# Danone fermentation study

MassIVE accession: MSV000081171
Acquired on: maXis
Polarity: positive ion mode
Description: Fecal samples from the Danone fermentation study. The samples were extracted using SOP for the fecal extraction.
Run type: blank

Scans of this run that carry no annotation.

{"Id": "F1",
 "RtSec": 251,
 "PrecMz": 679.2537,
 "msms": [[337.0477, 3], [337.1033, 38], [338.1069, 9], [365.1351, 100], [366.1397, 18]]}

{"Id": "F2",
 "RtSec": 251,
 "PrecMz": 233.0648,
 "msms": [[105.0296, 100], [106.0287, 29], [116.9997, 21], [138.9686, 32], [144.9865, 24], [169.9318, 28], [179.0023, 39], [189.0700, 25], [191.0212, 21], [197.0108, 45], [209.0621, 28], [211.9759, 21], [215.0224, 64], [218.0752, 61], [229.0754, 28]]}

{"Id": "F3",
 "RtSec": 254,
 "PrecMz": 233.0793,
 "msms": [[105.0308, 23], [106.0351, 4], [109.9460, 6], [160.9882, 3], [166.9442, 3], [168.9180, 3], [178.9966, 5], [181.0368, 4], [189.1055, 5], [190.0022, 4], [190.9670, 3], [191.1044, 3], [197.0127, 12], [209.9654, 4], [210.0034, 3], [211.0670, 4], [214.9990, 3], [215.0267, 15], [218.0645, 7], [218.9906, 3], [233.0773, 100]]}

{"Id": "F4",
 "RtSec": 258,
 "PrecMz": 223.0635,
 "msms": [[105.0318, 25], [149.0096, 9], [152.9534, 8], [163.0714, 7], [170.8058, 10], [177.9628, 8], [190.9617, 11], [192.0014, 6], [198.9524, 8], [207.0287, 13], [209.0118, 22], [209.0402, 10], [218.9779, 8], [219.0133, 6], [223.0603, 100]]}

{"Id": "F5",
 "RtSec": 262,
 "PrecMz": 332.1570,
 "msms": [[105.0329, 7], [149.0592, 100], [150.0625, 11], [160.9894, 3], [280.0617, 2], [300.9673, 2], [311.9840, 3]]}

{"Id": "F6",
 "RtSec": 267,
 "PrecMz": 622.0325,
 "msms": [[116.0017, 9], [183.1023, 9], [245.9388, 12], [279.1166, 12], [297.0221, 8], [309.9478, 9], [337.1035, 21], [337.4084, 17], [370.9685, 10], [378.2184, 9], [474.4224, 9], [478.0229, 9], [506.9962, 10], [521.8266, 12], [540.0063, 13], [580.9899, 9], [584.1332, 8], [594.9457, 11], [617.8762, 9], [618.4538, 9], [620.0413, 10], [622.0318, 100]]}

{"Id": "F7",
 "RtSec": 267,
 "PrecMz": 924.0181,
 "msms": [[247.9288, 4], [453.9476, 3], [565.9576, 3], [677.9777, 8], [789.9878, 11], [790.9904, 3], [921.8978, 4], [922.0091, 100], [924.0198, 3]]}

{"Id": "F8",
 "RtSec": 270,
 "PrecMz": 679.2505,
 "msms": [[105.0335, 2], [168.1051, 3], [202.0131, 2], [204.0597, 3], [228.0606, 2], [243.1047, 3], [267.0416, 2], [284.1572, 3], [306.8877, 3], [337.1056, 53], [338.1085, 10], [339.0991, 3], [340.8531, 3], [365.1359, 100], [366.0856, 5], [366.1417, 37], [367.1362, 4], [476.7818, 2], [571.9623, 2], [582.3445, 2], [599.6754, 3], [639.0782, 3]]}

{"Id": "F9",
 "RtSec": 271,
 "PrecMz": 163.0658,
 "msms": [[105.0322, 100], [136.9768, 10], [143.9588, 16]]}

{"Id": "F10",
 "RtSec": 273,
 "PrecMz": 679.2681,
 "msms": [[118.0003, 2], [184.0331, 2], [263.0639, 2], [288.9977, 2], [307.2859, 2], [317.8904, 2], [337.1059, 45], [338.1105, 12], [365.1371, 100], [366.1374, 16], [367.1427, 3], [375.0584, 2], [504.0974, 3], [542.1330, 2], [546.8580, 2], [636.2123, 2]]}

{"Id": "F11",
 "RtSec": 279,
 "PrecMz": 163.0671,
 "msms": [[77.0354, 14], [89.9865, 5], [105.0311, 100], [106.0372, 7], [149.0609, 9]]}

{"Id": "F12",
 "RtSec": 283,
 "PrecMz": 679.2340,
 "msms": [[174.9888, 2], [255.0486, 4], [274.9159, 4], [316.1994, 3], [337.1037, 48], [338.1098, 14], [365.0920, 3], [365.1367, 100], [366.1339, 10], [366.9078, 2], [367.1568, 5], [393.9973, 3], [430.7881, 3], [443.1573, 2], [480.8110, 2], [485.3705, 3], [548.2116, 2], [650.0495, 3], [659.0555, 3]]}

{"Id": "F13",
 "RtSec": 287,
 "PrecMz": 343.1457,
 "msms": [[105.0322, 24], [117.0014, 3], [163.0727, 100], [164.0766, 12], [226.9884, 3], [240.2520, 3], [289.0827, 2], [309.0216, 3]]}

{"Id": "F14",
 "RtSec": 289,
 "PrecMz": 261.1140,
 "msms": [[95.0820, 59], [105.0319, 61], [163.0746, 57], [172.9521, 35], [216.0047, 41], [219.0545, 41], [238.0444, 39], [238.8618, 100], [259.1147, 35]]}

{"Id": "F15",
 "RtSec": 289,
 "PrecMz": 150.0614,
 "msms": [[105.0315, 100], [106.0374, 10], [146.0280, 8], [150.0632, 60]]}

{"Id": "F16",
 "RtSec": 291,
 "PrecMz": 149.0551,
 "msms": [[105.0328, 22], [131.9751, 2], [149.0589, 100]]}

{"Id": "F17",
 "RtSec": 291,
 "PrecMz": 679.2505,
 "msms": [[192.8382, 2], [272.8528, 2], [337.1056, 48], [338.1067, 12], [365.1358, 100], [366.1422, 16], [367.1405, 7], [374.7619, 3], [521.0062, 2]]}

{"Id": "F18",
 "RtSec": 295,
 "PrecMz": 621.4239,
 "msms": [[115.0335, 6], [180.9756, 6], [194.9752, 7], [204.9741, 7], [298.3432, 8], [305.0424, 8], [337.1002, 16], [349.9666, 7], [413.9198, 6], [420.9898, 6], [472.0147, 6], [477.9953, 6], [492.2642, 6], [561.5022, 8], [573.9171, 6], [575.1096, 6], [576.6535, 13], [580.9981, 7], [582.5679, 6], [583.0576, 10], [619.0858, 14], [621.4199, 100]]}

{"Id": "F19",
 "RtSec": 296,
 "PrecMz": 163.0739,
 "msms": [[95.0454, 6], [105.0353, 37], [106.0383, 5], [117.0451, 5], [139.9781, 6], [151.1023, 10], [163.0751, 100]]}

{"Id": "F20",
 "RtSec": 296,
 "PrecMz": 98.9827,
 "msms": [[77.9962, 6], [87.0066, 13], [96.0087, 15], [98.9825, 100]]}

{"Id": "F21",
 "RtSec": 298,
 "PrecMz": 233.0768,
 "msms": [[105.0318, 31], [106.0337, 4], [136.9275, 4], [160.9953, 7], [188.0695, 5], [190.9559, 3], [197.0076, 5], [209.0650, 10], [215.0393, 8], [233.0782, 100]]}

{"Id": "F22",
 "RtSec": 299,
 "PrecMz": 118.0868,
 "msms": [[117.9563, 7], [118.0624, 11], [118.0854, 100]]}

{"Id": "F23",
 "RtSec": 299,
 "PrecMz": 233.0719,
 "msms": [[105.0306, 60], [118.0614, 20], [125.0937, 24], [156.9019, 17], [161.9947, 19], [197.0112, 69], [200.0347, 35], [201.0608, 32], [206.9064, 18], [209.0639, 100], [209.9644, 27], [215.0190, 27], [215.0623, 34]]}

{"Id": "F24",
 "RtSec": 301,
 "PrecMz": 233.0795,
 "msms": [[102.0559, 7], [105.0437, 9], [120.9926, 5], [149.0023, 6], [149.0576, 4], [149.9404, 4], [161.9960, 4], [179.0045, 15], [180.0066, 3], [188.9292, 4], [196.9761, 5], [209.0537, 4], [211.9356, 7], [215.0243, 12], [218.0758, 3], [233.0784, 100]]}

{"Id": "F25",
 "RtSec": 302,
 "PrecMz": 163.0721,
 "msms": [[105.0322, 45], [106.0386, 8], [118.9987, 8], [151.9612, 10], [153.0324, 12], [163.0744, 100]]}

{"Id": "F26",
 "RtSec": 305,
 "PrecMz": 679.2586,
 "msms": [[174.9028, 3], [222.8829, 3], [298.0721, 3], [324.1949, 2], [337.1039, 62], [337.2288, 2], [338.1085, 12], [365.1354, 100], [366.0153, 3], [366.1405, 11], [367.1596, 5], [376.1818, 3], [429.2689, 2], [522.9756, 2], [615.9490, 2], [617.9708, 2], [654.0172, 2], [659.0165, 2]]}

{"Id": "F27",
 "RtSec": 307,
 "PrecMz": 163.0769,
 "msms": [[105.0312, 61], [116.9668, 7], [133.9689, 10], [136.9287, 7], [143.9716, 14], [145.0164, 7], [163.0742, 100]]}

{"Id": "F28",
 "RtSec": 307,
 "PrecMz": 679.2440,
 "msms": [[105.0353, 3], [151.0769, 3], [179.0679, 3], [198.1145, 3], [231.0005, 3], [337.1036, 71], [337.3728, 4], [338.0998, 8], [338.8416, 2], [355.2790, 3], [365.0284, 3], [365.1346, 100], [365.2079, 3], [366.0865, 3], [366.1361, 29], [367.1328, 4], [381.0139, 5], [433.0595, 3], [451.0676, 4], [510.4288, 2], [572.0184, 4], [620.6561, 4]]}

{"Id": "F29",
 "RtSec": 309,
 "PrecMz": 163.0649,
 "msms": [[105.0310, 100], [106.0155, 18], [106.0444, 33], [126.9622, 22], [137.0588, 49]]}

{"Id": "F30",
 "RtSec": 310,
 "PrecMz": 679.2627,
 "msms": [[105.0313, 2], [131.0027, 4], [139.0313, 2], [163.0752, 3], [201.1995, 3], [223.1023, 3], [301.7885, 3], [323.9248, 2], [335.0894, 2], [337.1024, 61], [338.0593, 3], [338.1143, 12], [365.1362, 100], [366.1387, 36], [367.1469, 2], [400.1077, 3], [510.4044, 2], [511.0362, 3], [523.9824, 3], [562.2587, 2], [565.5428, 3], [609.5476, 2]]}

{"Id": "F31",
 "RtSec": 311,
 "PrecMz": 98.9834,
 "msms": [[96.0089, 12], [98.9819, 100]]}

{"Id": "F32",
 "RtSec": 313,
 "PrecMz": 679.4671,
 "msms": [[140.0184, 2], [155.9714, 2], [164.9276, 3], [335.0309, 2], [337.1041, 49], [338.1107, 10], [365.0737, 3], [365.1350, 100], [365.2399, 2], [366.1419, 20], [367.1452, 2], [405.2651, 3], [427.1223, 2], [497.2111, 2], [631.0294, 2]]}

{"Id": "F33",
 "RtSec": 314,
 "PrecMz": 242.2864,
 "msms": [[83.0861, 3], [85.0994, 10], [93.0685, 5], [105.0322, 4], [153.0886, 5], [158.9839, 4], [175.0255, 4], [178.9510, 3], [195.1735, 6], [196.9320, 5], [215.0189, 5], [219.9609, 7], [223.1588, 3], [242.2847, 100]]}

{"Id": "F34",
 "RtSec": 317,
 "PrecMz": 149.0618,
 "msms": [[97.9659, 2], [105.0321, 16], [106.0361, 2], [149.0590, 100]]}

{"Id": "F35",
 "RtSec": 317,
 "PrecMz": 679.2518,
 "msms": [[247.9815, 2], [305.2437, 3], [337.1047, 60], [338.1101, 9], [349.0484, 3], [365.0665, 2], [365.1361, 100], [366.0920, 3], [366.1393, 21], [367.1419, 5], [432.9019, 2], [526.6987, 3], [555.5115, 2], [579.0775, 3], [593.9461, 2], [599.7796, 3], [631.4834, 3], [677.4214, 2]]}

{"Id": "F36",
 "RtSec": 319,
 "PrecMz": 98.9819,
 "msms": [[87.0034, 7], [98.9827, 100]]}

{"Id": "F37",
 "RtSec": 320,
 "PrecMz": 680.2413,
 "msms": [[156.8340, 2], [173.0707, 3], [328.7769, 2], [330.9791, 2], [337.1011, 36], [338.1091, 11], [339.1105, 6], [365.0843, 3], [365.1365, 100], [366.1374, 19], [394.9206, 2], [481.8923, 2], [556.2656, 2], [572.0874, 3]]}

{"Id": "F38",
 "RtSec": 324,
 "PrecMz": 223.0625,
 "msms": [[95.0847, 11], [101.0690, 7], [105.0316, 29], [118.9954, 6], [150.9843, 10], [152.8945, 10], [177.9651, 7], [190.1422, 10], [190.9648, 11], [191.8226, 8], [195.0330, 15], [196.9729, 9], [199.2414, 12], [200.9661, 6], [207.0330, 10], [208.0303, 8], [209.0233, 11], [210.0069, 8], [223.0623, 100]]}

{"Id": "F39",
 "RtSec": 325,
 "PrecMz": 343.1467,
 "msms": [[81.0707, 3], [95.0418, 4], [105.0307, 24], [106.0368, 9], [154.9441, 4], [163.0744, 100], [164.0819, 10], [165.0779, 2], [173.0992, 5], [211.0031, 3], [212.0723, 3], [215.0083, 3], [272.9115, 3], [283.0250, 3], [286.8224, 2], [304.0698, 3], [306.8893, 5], [317.0328, 2], [327.0177, 2], [329.0923, 2]]}

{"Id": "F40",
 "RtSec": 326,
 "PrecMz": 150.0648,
 "msms": [[105.0326, 100], [106.0362, 11], [108.9601, 11], [144.9731, 9]]}

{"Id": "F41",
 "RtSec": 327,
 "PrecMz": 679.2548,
 "msms": [[139.0357, 3], [222.0950, 3], [243.1046, 3], [250.9524, 3], [251.7712, 3], [306.8359, 3], [311.8335, 2], [336.1575, 3], [337.1048, 85], [338.1095, 21], [351.1908, 5], [354.0003, 3], [365.0513, 3], [365.0872, 8], [365.1359, 100], [366.1399, 27], [367.1274, 3], [379.0355, 3], [447.0439, 3], [546.1190, 3], [611.0563, 4], [637.5156, 3]]}

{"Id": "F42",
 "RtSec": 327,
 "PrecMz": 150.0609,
 "msms": [[105.0327, 100], [106.0301, 10], [146.0236, 16], [150.0628, 60]]}

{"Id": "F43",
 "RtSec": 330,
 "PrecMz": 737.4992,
 "msms": [[105.0306, 8], [178.0957, 8], [205.1247, 10], [208.0511, 8], [303.0438, 10], [334.8744, 8], [366.8315, 8], [385.9875, 9], [451.0292, 10], [466.7793, 9], [467.7730, 9], [513.5461, 9], [638.9681, 11], [647.8035, 10], [687.0817, 15], [708.0737, 11], [715.5991, 9], [718.0242, 9], [722.8200, 9], [733.5578, 8], [735.1234, 12], [737.4946, 100]]}

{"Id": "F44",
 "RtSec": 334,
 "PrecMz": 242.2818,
 "msms": [[85.1002, 11], [98.9808, 2], [102.0946, 5], [182.9185, 2], [186.0095, 3], [201.0017, 1], [205.0192, 2], [242.2830, 100]]}

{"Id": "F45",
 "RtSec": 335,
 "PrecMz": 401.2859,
 "msms": [[106.0347, 5], [136.9283, 10], [163.0790, 8], [164.0658, 5], [195.1175, 5], [197.0110, 6], [253.0282, 5], [281.0173, 7], [283.2646, 5], [300.9351, 6], [308.8589, 5], [320.9076, 7], [329.8452, 7], [333.9397, 9], [371.0823, 7], [372.7904, 5], [377.9691, 11], [380.9105, 6], [387.0441, 5], [399.2524, 9], [399.2995, 7], [401.2864, 100]]}

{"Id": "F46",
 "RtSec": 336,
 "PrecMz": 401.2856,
 "msms": [[103.9744, 4], [136.9324, 6], [155.0570, 4], [163.0727, 15], [215.0245, 9], [274.8684, 4], [284.1735, 4], [318.8880, 3], [339.0148, 5], [342.8488, 4], [349.0070, 5], [357.1740, 4], [357.2381, 5], [364.8994, 5], [368.2438, 4], [371.0812, 5], [383.3047, 4], [399.0663, 10], [399.3130, 8], [399.3985, 5], [401.2864, 100]]}

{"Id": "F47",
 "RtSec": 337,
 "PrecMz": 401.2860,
 "msms": [[149.0593, 14], [155.9821, 8], [161.1023, 8], [162.1295, 7], [178.8744, 9], [179.0125, 9], [199.0178, 9], [233.0593, 9], [242.0029, 9], [257.9589, 7], [262.8909, 7], [283.1076, 8], [308.9165, 10], [312.3003, 10], [340.2252, 9], [341.0173, 8], [356.0076, 8], [363.4483, 9], [383.3100, 8], [399.0726, 13], [399.3628, 8], [401.2842, 100]]}

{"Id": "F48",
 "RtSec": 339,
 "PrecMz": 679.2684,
 "msms": [[126.0542, 2], [227.9971, 3], [233.1196, 2], [294.9590, 2], [337.1073, 50], [338.1033, 7], [365.1362, 100], [366.0684, 2], [366.1384, 16], [368.1432, 2], [392.8243, 2], [488.9742, 2], [587.0767, 2], [662.8394, 2]]}

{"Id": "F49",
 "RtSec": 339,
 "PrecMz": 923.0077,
 "msms": [[167.9396, 5], [229.9204, 15], [245.9364, 9], [247.9299, 12], [299.9234, 8], [321.9301, 15], [337.1107, 5], [339.9365, 7], [341.9353, 10], [342.9252, 5], [453.9465, 8], [454.9319, 5], [523.9537, 8], [545.9539, 8], [563.9577, 5], [565.9622, 24], [677.9728, 35], [678.9564, 6], [769.9750, 5], [789.9913, 55], [791.0070, 8], [923.0141, 100]]}

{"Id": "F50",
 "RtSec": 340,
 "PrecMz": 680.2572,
 "msms": [[201.0320, 2], [233.0702, 2], [243.1108, 3], [326.9541, 2], [337.1034, 49], [338.1061, 13], [361.9401, 2], [364.3990, 2], [365.1342, 100], [366.1371, 17], [367.1456, 4], [472.7821, 3], [557.0568, 3]]}

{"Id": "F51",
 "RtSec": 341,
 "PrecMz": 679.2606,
 "msms": [[163.0811, 3], [243.0962, 2], [337.1059, 38], [337.1458, 2], [337.1913, 2], [338.1057, 14], [338.2627, 2], [358.8599, 3], [362.8228, 2], [365.0500, 3], [365.1365, 100], [365.2196, 4], [365.2623, 2], [366.1373, 21], [416.9135, 2], [451.0566, 3], [457.6968, 2], [460.4939, 4], [497.0893, 3], [522.0082, 2], [558.8801, 2], [577.3569, 3]]}

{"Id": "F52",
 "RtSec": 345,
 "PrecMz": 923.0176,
 "msms": [[229.9214, 7], [245.9367, 5], [247.9327, 16], [248.9273, 9], [319.9318, 6], [321.9315, 18], [324.9370, 5], [341.9346, 7], [342.9186, 5], [359.9426, 5], [453.9492, 9], [454.9395, 5], [565.9578, 15], [566.9522, 7], [657.9723, 6], [675.9781, 8], [677.9756, 34], [678.9827, 8], [789.9896, 61], [791.0082, 10], [807.9991, 5], [923.0119, 100]]}

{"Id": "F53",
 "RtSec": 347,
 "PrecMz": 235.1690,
 "msms": [[105.0190, 7], [105.0322, 10], [114.0558, 7], [138.0634, 12], [169.9140, 12], [171.9467, 7], [176.9658, 8], [178.0257, 10], [179.1025, 11], [190.9617, 11], [193.9971, 10], [197.0099, 11], [197.0963, 11], [211.9426, 5], [217.1996, 9], [218.0339, 7], [218.0882, 8], [226.1114, 8], [228.9202, 6], [230.9935, 7], [235.1667, 100]]}

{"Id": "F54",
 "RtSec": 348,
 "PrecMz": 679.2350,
 "msms": [[337.1036, 47], [338.1074, 12], [365.0490, 3], [365.1363, 100], [366.1401, 29], [367.1471, 5], [398.8447, 2]]}

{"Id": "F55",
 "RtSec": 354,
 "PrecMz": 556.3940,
 "msms": [[87.0418, 8], [105.0327, 7], [142.9491, 8], [169.0594, 7], [183.0966, 7], [209.0319, 9], [242.2227, 9], [242.2854, 100], [243.2856, 36], [272.8803, 10], [313.3011, 9], [337.0258, 8], [337.1043, 41], [366.1396, 8], [376.8602, 12], [404.8057, 8], [438.0881, 8], [449.0528, 8], [455.1799, 8], [462.8063, 8], [465.5424, 9], [480.5073, 8]]}

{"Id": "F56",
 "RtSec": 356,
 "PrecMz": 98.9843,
 "msms": [[96.0101, 5], [97.0084, 5], [98.9826, 100]]}

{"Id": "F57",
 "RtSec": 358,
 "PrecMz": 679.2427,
 "msms": [[167.9131, 3], [202.9737, 2], [337.1027, 38], [338.1054, 13], [339.1166, 4], [344.8770, 3], [348.8285, 2], [365.1360, 100], [366.1366, 26], [367.1432, 4], [368.1533, 3], [370.7502, 3], [406.8335, 2], [483.9455, 2], [605.3015, 2], [617.0831, 3], [676.9443, 3]]}

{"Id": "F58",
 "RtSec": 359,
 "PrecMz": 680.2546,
 "msms": [[261.9805, 2], [297.0308, 3], [337.1045, 42], [338.1068, 7], [339.1091, 3], [359.8985, 2], [365.0078, 2], [365.1346, 100], [366.1399, 22], [393.0389, 2], [411.8053, 2], [479.0865, 3], [606.2395, 3]]}

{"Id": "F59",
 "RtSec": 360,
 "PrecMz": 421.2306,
 "msms": [[146.9833, 15], [150.9761, 15], [161.1342, 10], [180.9896, 13], [181.0930, 14], [221.0587, 28], [265.2436, 8], [270.9210, 8], [286.9057, 14], [288.9196, 7], [295.1174, 6], [321.1419, 18], [322.1492, 9], [327.9788, 10], [337.1037, 6], [341.2495, 7], [347.0862, 10], [354.8827, 8], [355.6906, 11], [379.1830, 9], [419.2379, 8], [421.2266, 100]]}

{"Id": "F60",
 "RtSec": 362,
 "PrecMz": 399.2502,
 "msms": [[101.0961, 9], [105.0337, 9], [149.0633, 6], [159.0836, 7], [199.0776, 55], [221.9804, 6], [269.1189, 7], [279.8531, 7], [283.2614, 11], [299.1601, 100], [300.1619, 9], [308.8720, 6], [309.9712, 7], [318.8459, 7], [330.0793, 9], [337.0964, 12], [338.1077, 7], [348.1050, 9], [353.1725, 9], [355.6613, 9], [377.8946, 8], [399.2460, 70]]}
